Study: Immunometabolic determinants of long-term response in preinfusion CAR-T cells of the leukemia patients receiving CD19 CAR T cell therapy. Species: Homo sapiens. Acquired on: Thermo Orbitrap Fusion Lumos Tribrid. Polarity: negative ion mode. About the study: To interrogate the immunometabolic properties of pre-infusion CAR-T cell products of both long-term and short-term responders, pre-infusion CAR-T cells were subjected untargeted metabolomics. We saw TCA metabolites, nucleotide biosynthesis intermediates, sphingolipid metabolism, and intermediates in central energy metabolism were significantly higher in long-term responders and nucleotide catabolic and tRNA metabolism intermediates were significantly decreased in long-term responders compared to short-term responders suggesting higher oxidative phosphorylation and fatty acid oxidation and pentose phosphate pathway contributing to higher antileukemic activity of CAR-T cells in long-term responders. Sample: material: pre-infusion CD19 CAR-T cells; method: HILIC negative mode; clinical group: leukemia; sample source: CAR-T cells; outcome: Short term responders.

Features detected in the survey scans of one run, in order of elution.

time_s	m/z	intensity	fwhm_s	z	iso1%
876	113.994	7.2e4	2	-	-
876	288.013	3.0e4	7	-	-
879	287.978	4.8e4	18	-	-
880	202.035	5.2e4	3	-	-
880	202.054	9.8e4	7	-	-
880	202.049	5.2e4	8	-	-
881	112.982	3.5e4	6	-	-
882	113.994	8.0e4	7	-	-
882	202.061	2.2e5	17	-	-
882	202.024	3.6e4	7	-	-
884	112.999	2.3e5	54	-	-
884	112.981	3.8e4	6	-	-
885	113.994	7.9e4	2	-	-
886	178.293	3.0e4	10	-	-
887	113.024	5.2e4	4	-	-
888	202.090	3.0e5	4	-	-
888	202.058	1.8e5	7	-	-
888	201.683	7.0e4	3	-	-
889	116.934	4.7e4	9	-	-
890	202.053	6.4e4	6	-	-
890	201.352	4.4e4	11	-	-
891	235.954	1.7e5	2	-	-
891	313.931	1.2e5	5	-	-
891	370.869	1.2e5	2	-	-
891	210.931	1.2e5	7	-	-
891	132.868	1.0e5	2	-	-
891	278.001	7.7e4	5	-	-
891	250.982	6.6e4	6	-	-
891	134.865	5.1e4	8	-	-
891	268.901	3.3e4	5	-	-
891	209.934	3.1e4	5	-	-
891	305.215	3.0e4	2	-	-
893	112.982	3.7e4	6	-	-
894	117.929	2.3e5	136	-	-
894	202.038	6.4e4	5	-	-
894	201.682	5.0e4	5	-	-
895	237.109	3.2e4	84	-	-
896	202.090	3.3e5	4	-	-
896	112.989	1.0e5	3	-	-
